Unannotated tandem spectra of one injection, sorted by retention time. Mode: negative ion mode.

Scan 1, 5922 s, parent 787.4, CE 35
441.4 0.037
442.3 0.031
454.2 0.137
455.5 0.339
456.3 1.000
457.4 0.489
604.2 0.025
653.2 0.028
685.7 0.022
733.4 0.052
741.9 0.083
743.0 0.028
749.5 0.119
750.7 0.053
751.6 0.251
759.6 0.032
769.1 0.103

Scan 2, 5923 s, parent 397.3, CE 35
181.0 0.042
255.1 0.038
283.2 0.047
306.4 0.099
318.6 0.044
325.4 0.789
335.2 0.036
335.8 0.182
337.3 0.034
339.4 0.351
343.3 1.000
351.3 0.046
353.2 0.415
355.3 0.109
359.3 0.062
361.2 0.132
369.4 0.070
377.4 0.279
379.1 0.967
379.9 0.200
381.4 0.074
389.1 0.064

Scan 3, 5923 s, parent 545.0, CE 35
450.4 0.025
458.3 0.020
465.6 0.033
481.1 0.193
482.1 1.000
491.5 0.021
500.6 0.081
502.4 0.064
511.7 0.057
527.5 0.078
528.7 0.079

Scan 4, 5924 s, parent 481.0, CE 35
169.0 0.319
170.0 0.030
218.9 0.184
230.9 0.048
281.1 1.000
282.0 0.022
331.1 0.680
332.1 0.058
435.4 0.070
436.6 0.038
437.4 0.098
438.3 0.043
449.4 0.052
463.3 0.148
464.5 0.031
481.1 0.128

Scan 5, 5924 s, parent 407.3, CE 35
389.3 1.000

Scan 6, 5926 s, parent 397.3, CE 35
149.1 0.025
227.0 0.020
269.5 0.029
311.2 0.059
313.4 0.052
315.2 0.021
325.5 0.675
331.3 0.021
335.4 0.068
339.3 0.723
343.4 1.000
351.2 0.029
353.2 0.220
354.6 0.051
359.1 0.099
361.2 0.176
365.2 0.026
369.1 0.033
377.3 0.130
379.1 0.962
379.8 0.321
397.1 0.028

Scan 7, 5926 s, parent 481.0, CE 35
168.9 0.324
170.0 0.039
219.0 0.217
220.1 0.046
231.1 0.078
281.0 1.000
282.0 0.080
331.0 0.564
332.0 0.039
435.3 0.171
437.5 0.116
438.7 0.034
449.3 0.075
450.5 0.030
453.7 0.040
463.4 0.159
464.3 0.062
481.1 0.054

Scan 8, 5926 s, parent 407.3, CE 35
389.4 1.000

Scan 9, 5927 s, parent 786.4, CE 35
306.6 0.022
441.6 0.020
455.4 0.067
456.2 1.000
457.2 0.573
459.5 0.025
465.3 0.027
481.4 0.039
517.3 0.024
533.6 0.046
563.3 0.029
729.5 0.061
742.5 0.072
749.6 0.067
750.8 0.101
751.7 0.091
764.7 0.053
769.2 0.094
770.2 0.043

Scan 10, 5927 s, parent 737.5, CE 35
239.1 0.098
259.4 0.118
279.4 1.000
281.2 0.109
411.0 0.187
452.6 0.101
458.4 0.210
476.5 0.084
484.3 0.080
564.1 0.150
639.0 0.074
642.6 0.074
644.2 0.102
684.5 0.649
691.1 0.101
692.7 0.241
717.1 0.124
719.4 0.200
720.3 0.674
721.0 0.115
723.5 0.305
737.9 0.269

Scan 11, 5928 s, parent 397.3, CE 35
138.8 0.044
183.3 0.050
194.8 0.025
323.5 0.041
325.4 0.490
335.2 0.185
337.6 0.040
339.1 0.173
339.8 0.030
341.6 0.069
343.4 0.746
351.3 0.056
352.3 0.022
353.3 0.166
354.2 0.043
355.2 0.030
361.5 0.024
370.2 0.030
377.5 0.123
379.3 1.000
380.1 0.118
383.2 0.034

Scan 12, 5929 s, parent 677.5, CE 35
410.9 0.214
427.1 0.589
435.2 0.453
565.8 0.281
571.6 0.203
577.9 0.241
579.0 0.158
597.8 0.385
598.6 0.225
602.2 0.373
617.6 0.405
619.4 0.440
633.3 1.000
634.2 0.314
635.5 0.991
638.5 0.263
643.4 0.345
647.4 0.150
654.5 0.353
661.0 0.776
661.8 0.504
663.3 0.189

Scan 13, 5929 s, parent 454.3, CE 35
407.5 0.221
408.5 1.000
436.1 0.055

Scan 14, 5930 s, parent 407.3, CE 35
389.3 1.000

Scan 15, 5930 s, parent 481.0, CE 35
169.0 0.414
219.1 0.191
231.0 0.050
281.1 1.000
282.0 0.080
331.0 0.619
332.1 0.044
435.4 0.115
437.4 0.101
438.5 0.026
449.3 0.022
450.7 0.021
463.5 0.109
464.5 0.041
481.2 0.167

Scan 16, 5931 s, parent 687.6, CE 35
641.7 1.000
671.5 0.032

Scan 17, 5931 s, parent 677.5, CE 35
269.5 0.170
349.2 0.258
410.6 0.114
425.2 0.307
428.0 0.158
463.8 0.121
514.2 0.165
584.9 0.173
598.5 0.186
605.7 0.159
613.0 0.163
619.8 0.406
625.2 0.226
632.7 0.119
633.4 1.000
634.1 0.143
635.6 0.395
643.6 0.125
649.4 0.185
660.8 0.333
661.9 0.724
671.1 0.259

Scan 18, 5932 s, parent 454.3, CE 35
407.5 0.146
408.4 1.000
435.9 0.086

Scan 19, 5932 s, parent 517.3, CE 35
265.1 0.029
273.1 0.024
281.0 0.039
310.1 0.037
313.4 0.058
419.3 0.035
431.4 0.064
432.9 0.025
443.2 0.051
453.6 0.035
461.6 0.041
463.4 1.000
471.3 0.067
473.1 0.039
473.8 0.103
475.3 0.108
481.2 0.117
497.3 0.044
499.1 0.214
500.5 0.050
501.5 0.037
516.9 0.046

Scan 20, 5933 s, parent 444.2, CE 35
259.5 0.085
280.0 0.086
327.3 0.114
338.4 0.174
350.5 0.062
354.1 0.275
372.2 0.199
376.0 0.109
387.4 1.000
388.4 0.444
389.6 0.079
390.3 0.089
391.5 0.079
398.5 0.091
399.6 0.136
408.5 0.154
415.4 0.072
421.6 0.104
425.5 0.371
426.6 0.310
427.5 0.143
437.5 0.138

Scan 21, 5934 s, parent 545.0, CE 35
481.1 1.000

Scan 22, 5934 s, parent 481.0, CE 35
169.0 0.399
219.0 0.271
231.0 0.055
268.9 0.035
281.0 1.000
282.1 0.028
331.1 0.792
332.0 0.023
434.2 0.029
435.2 0.034
449.4 0.042
462.3 0.047
463.4 0.059
481.0 0.031

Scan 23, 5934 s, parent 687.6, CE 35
559.3 0.021
641.7 1.000
651.5 0.021
669.4 0.023
671.1 0.020
672.0 0.044

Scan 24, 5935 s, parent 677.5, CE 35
257.2 0.062
265.3 0.073
269.3 0.082
279.2 0.059
284.1 0.040
349.4 0.052
410.8 0.065
412.0 0.038
489.4 0.058
533.5 0.039
599.9 0.041
607.5 0.117
617.6 0.092
619.6 0.081
623.4 0.089
625.4 0.149
632.7 0.062
633.5 0.224
635.5 0.105
659.3 0.115
661.3 1.000
662.1 0.046

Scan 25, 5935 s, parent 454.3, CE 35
407.3 0.114
408.4 1.000
436.0 0.056

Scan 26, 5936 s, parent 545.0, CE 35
481.1 1.000

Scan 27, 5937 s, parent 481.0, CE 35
168.9 0.311
219.0 0.267
231.0 0.022
281.1 1.000
282.1 0.024
331.0 0.648
332.0 0.043
434.6 0.072
435.4 0.031
436.5 0.021
437.4 0.039
449.4 0.071
451.2 0.034
463.4 0.074

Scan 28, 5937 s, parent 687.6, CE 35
641.7 1.000
669.4 0.034

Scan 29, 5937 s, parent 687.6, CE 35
428.3 0.030
581.1 0.036
642.0 0.178
642.7 1.000
670.1 0.059
671.0 0.035
672.1 0.027
673.2 0.051

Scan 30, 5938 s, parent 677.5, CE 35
412.9 0.730
423.7 0.178
534.4 0.114
537.4 0.067
580.6 0.274
623.2 0.201
624.5 0.611
632.2 0.714
634.3 0.082
635.5 0.256
640.0 0.073
642.0 0.215
649.7 0.161
652.7 0.134
660.2 1.000
661.7 0.740

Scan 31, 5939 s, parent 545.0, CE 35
481.0 1.000

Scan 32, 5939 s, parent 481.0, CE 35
169.0 0.523
219.1 0.262
231.2 0.054
269.1 0.038
281.0 1.000
331.0 0.882
434.3 0.028
435.0 0.069
437.4 0.021
444.8 0.040
449.5 0.034
462.5 0.021
463.5 0.139
465.5 0.026
481.1 0.031

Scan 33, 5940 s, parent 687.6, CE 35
581.0 0.039
642.7 1.000
672.3 0.025

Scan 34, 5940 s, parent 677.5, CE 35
237.3 0.037
406.5 0.103
425.0 0.063
461.3 0.029
471.6 0.115
563.5 0.105
571.0 0.170
598.8 0.029
610.2 0.086
614.5 0.065
615.3 0.025
617.1 0.026
618.9 0.260
632.2 0.273
633.5 0.061
634.3 0.124
635.2 0.111
642.8 0.052
651.4 0.034
660.0 1.000
660.8 0.105
663.3 0.113

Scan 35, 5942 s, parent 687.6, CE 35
434.1 0.026
641.6 0.042
642.7 1.000
671.0 0.026

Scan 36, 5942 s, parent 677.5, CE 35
216.4 0.146
249.8 0.143
318.9 0.139
370.2 0.109
409.7 0.142
433.5 0.216
542.5 0.143
558.6 0.379
582.2 0.218
597.6 0.149
604.7 0.193
614.4 0.134
615.7 0.166
619.6 0.218
632.3 0.309
634.0 0.325
635.3 0.162
639.6 0.123
641.7 0.442
642.6 0.216
660.4 1.000
661.7 0.261

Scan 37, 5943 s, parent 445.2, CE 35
231.0 0.054
271.3 0.070
316.6 0.087
327.5 0.128
335.3 0.059
339.3 0.077
341.2 0.077
355.4 0.074
357.8 0.099
381.1 1.000
387.3 0.141
388.6 0.321
389.5 0.203
400.4 0.053
401.5 0.196
407.5 0.120
416.2 0.083
417.4 0.072
426.8 0.047
427.6 0.280
429.2 0.127
440.1 0.048

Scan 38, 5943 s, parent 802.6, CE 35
255.4 0.031
471.0 0.022
503.6 0.035
742.6 1.000
747.6 0.023
748.7 0.037
756.4 0.107
759.3 0.026
785.0 0.091
796.3 0.021

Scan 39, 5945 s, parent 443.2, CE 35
191.8 0.067
257.3 0.070
270.8 0.045
278.4 0.048
337.2 0.072
339.3 0.085
353.4 0.064
354.6 0.047
360.8 0.071
372.5 0.066
381.1 1.000
387.4 0.088
388.3 0.249
389.3 0.224
390.4 0.067
399.4 0.174
401.0 0.203
407.3 0.274
411.5 0.095
427.2 0.462
428.1 0.053
429.5 0.046

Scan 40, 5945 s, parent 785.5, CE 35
383.2 0.022
454.3 1.000
455.3 0.527
572.5 0.020
730.9 0.026
747.5 0.020
748.9 0.039
749.6 0.109
767.3 0.029

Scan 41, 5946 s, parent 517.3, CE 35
325.3 0.022
339.5 0.033
454.3 0.023
463.4 1.000
471.2 0.298
473.3 0.097
474.4 0.021
475.3 0.081
493.4 0.045
495.4 0.025
498.4 0.058
499.1 0.197
500.1 0.069
501.3 0.089

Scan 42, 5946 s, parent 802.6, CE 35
417.3 0.022
472.4 0.021
742.5 1.000
756.6 0.096
758.1 0.021
765.4 0.026
773.3 0.022
783.7 0.030

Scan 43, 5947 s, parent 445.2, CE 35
243.2 0.054
271.1 0.110
277.6 0.036
323.4 0.045
335.4 0.065
339.5 0.041
353.5 0.072
355.1 0.151
373.4 0.075
377.3 0.115
381.1 1.000
387.1 0.038
388.4 0.211
389.3 0.071
399.3 0.044
401.3 0.189
406.2 0.060
407.3 0.147
408.6 0.067
426.8 0.302
427.8 0.168
429.2 0.037

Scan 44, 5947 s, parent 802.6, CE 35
739.8 0.026
742.5 1.000
743.3 0.032
756.6 0.193
785.5 0.039
802.8 0.030

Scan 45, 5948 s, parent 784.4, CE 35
439.3 0.048
454.2 1.000
455.2 0.449
490.7 0.027
668.3 0.024
730.6 0.025
740.7 0.080
748.3 0.042
749.6 0.254
767.2 0.066
768.3 0.070

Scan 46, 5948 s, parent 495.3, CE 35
423.7 0.027
431.1 1.000
432.4 0.025
433.6 0.030
437.6 0.024
449.2 0.112
451.1 0.081
457.2 0.030
458.1 0.074
459.4 0.049
476.4 0.035
477.4 0.431
479.3 0.096
480.5 0.047
495.0 0.084

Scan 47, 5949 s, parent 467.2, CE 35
423.4 0.023
449.3 1.000
450.4 0.263
451.4 0.035

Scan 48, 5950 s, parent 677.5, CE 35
269.7 0.163
330.8 0.442
378.2 0.159
477.4 0.232
564.9 0.419
592.8 0.313
609.2 0.468
611.4 0.225
613.2 0.617
614.8 0.433
615.8 0.489
621.3 0.226
630.7 0.362
631.6 0.465
634.2 0.411
639.9 0.112
641.3 0.584
642.0 0.242
643.3 0.196
659.2 1.000
660.2 0.974
677.6 0.605

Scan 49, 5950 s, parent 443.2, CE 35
197.3 0.091
218.7 0.093
237.1 0.120
241.2 0.104
275.3 0.096
283.5 0.123
293.1 0.117
329.5 0.117
335.1 0.092
337.3 0.228
341.2 0.117
353.3 0.594
355.3 0.115
371.2 0.150
381.6 0.119
387.4 1.000
389.3 0.308
397.3 0.136
399.2 0.208
407.3 0.530
424.7 0.295
425.4 0.469

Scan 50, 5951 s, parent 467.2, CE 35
421.1 0.022
423.5 0.021
449.3 1.000
450.4 0.317
451.3 0.043

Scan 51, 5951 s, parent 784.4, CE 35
302.2 0.042
440.2 0.088
454.2 1.000
455.4 0.701
722.0 0.029
725.2 0.024
740.7 0.149
748.6 0.141
749.7 0.227
765.3 0.081
767.1 0.165
768.2 0.088

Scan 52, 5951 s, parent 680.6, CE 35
265.1 0.239
331.2 0.099
343.2 0.092
411.0 0.208
414.5 0.150
430.9 0.201
436.3 0.092
538.5 0.197
600.7 0.105
606.6 0.098
612.3 0.176
613.5 0.119
616.0 0.154
620.3 0.179
626.5 0.157
635.0 0.302
642.1 0.145
644.2 0.349
648.9 0.095
662.0 0.518
663.0 1.000
672.7 0.084

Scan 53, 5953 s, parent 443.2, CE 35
174.1 0.038
200.9 0.053
253.5 0.069
277.5 0.050
327.1 0.074
335.4 0.040
337.3 0.083
339.4 0.035
353.3 0.320
355.5 0.104
381.1 0.042
382.5 0.081
387.4 1.000
388.6 0.101
389.5 0.381
397.3 0.038
399.2 0.267
407.4 0.242
409.4 0.046
415.7 0.058
424.3 0.043
425.3 0.145

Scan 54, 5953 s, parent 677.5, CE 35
269.2 0.120
395.3 0.090
413.0 0.115
501.4 0.181
561.8 0.295
573.0 0.231
583.7 0.158
597.6 0.397
604.7 0.137
611.3 0.174
613.1 0.380
618.0 0.293
623.7 0.180
625.8 0.148
631.3 0.830
633.0 0.151
634.3 0.385
641.3 0.127
658.4 0.462
659.2 1.000
659.9 0.109
677.9 0.319

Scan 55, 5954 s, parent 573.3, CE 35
403.6 0.024
505.4 0.039
519.5 1.000
527.1 0.038
529.1 0.056
555.0 0.161
555.7 0.078

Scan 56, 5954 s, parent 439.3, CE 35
173.0 0.084
195.1 0.131
283.2 0.230
317.1 0.125
321.1 0.108
323.2 0.113
331.0 0.285
349.2 0.295
351.2 0.265
355.4 0.085
367.5 0.249
375.5 0.090
381.7 0.090
384.6 0.109
393.0 0.149
393.8 0.140
395.5 0.533
403.3 0.334
420.7 0.756
421.6 1.000
423.4 0.124
425.6 0.158

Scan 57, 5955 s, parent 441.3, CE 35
231.3 0.077
237.2 0.098
257.0 0.175
259.3 0.169
288.4 0.099
324.2 0.118
329.4 0.105
335.5 0.093
337.2 0.180
353.3 0.335
371.0 0.109
384.7 0.119
385.5 0.107
387.5 1.000
388.6 0.069
389.4 0.201
397.2 0.089
399.3 0.266
407.3 0.425
415.6 0.095
423.6 0.084
425.2 0.632

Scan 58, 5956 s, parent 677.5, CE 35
265.5 0.055
339.5 0.124
347.1 0.065
392.8 0.140
451.2 0.078
467.3 0.097
525.4 0.054
551.9 0.061
579.7 0.076
593.2 0.171
605.3 0.141
615.8 0.091
623.8 0.203
631.3 0.657
633.4 0.696
638.9 0.198
641.2 0.334
657.1 0.051
658.7 0.183
659.6 1.000
660.5 0.265
677.2 0.056

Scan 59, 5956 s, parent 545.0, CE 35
456.3 0.023
481.6 0.396
482.2 1.000
499.8 0.063
500.6 0.070
501.4 0.094
502.2 0.102
509.5 0.027
527.3 0.097

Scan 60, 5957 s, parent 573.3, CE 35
519.5 1.000
529.0 0.038
555.0 0.117
556.0 0.023

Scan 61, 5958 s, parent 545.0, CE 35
481.0 0.093
482.1 1.000
491.3 0.025
500.2 0.050
501.3 0.050
502.3 0.029
527.4 0.087

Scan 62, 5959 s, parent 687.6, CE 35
383.2 0.045
407.4 0.032
431.1 0.033
435.8 0.036
581.1 0.098
582.0 0.051
593.6 0.045
616.1 0.039
621.2 0.030
641.7 0.043
642.8 0.052
643.7 1.000
653.4 0.042
671.2 0.109
672.3 0.022
685.8 0.035

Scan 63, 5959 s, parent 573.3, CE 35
400.9 0.025
513.4 0.021
519.6 1.000
529.2 0.103
555.1 0.160
563.7 0.037

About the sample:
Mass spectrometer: LTQ-FT (Thermo Fisher Scientific)
Sample: a blank or control run
Title: LC-MS analysis of parsley
Accession: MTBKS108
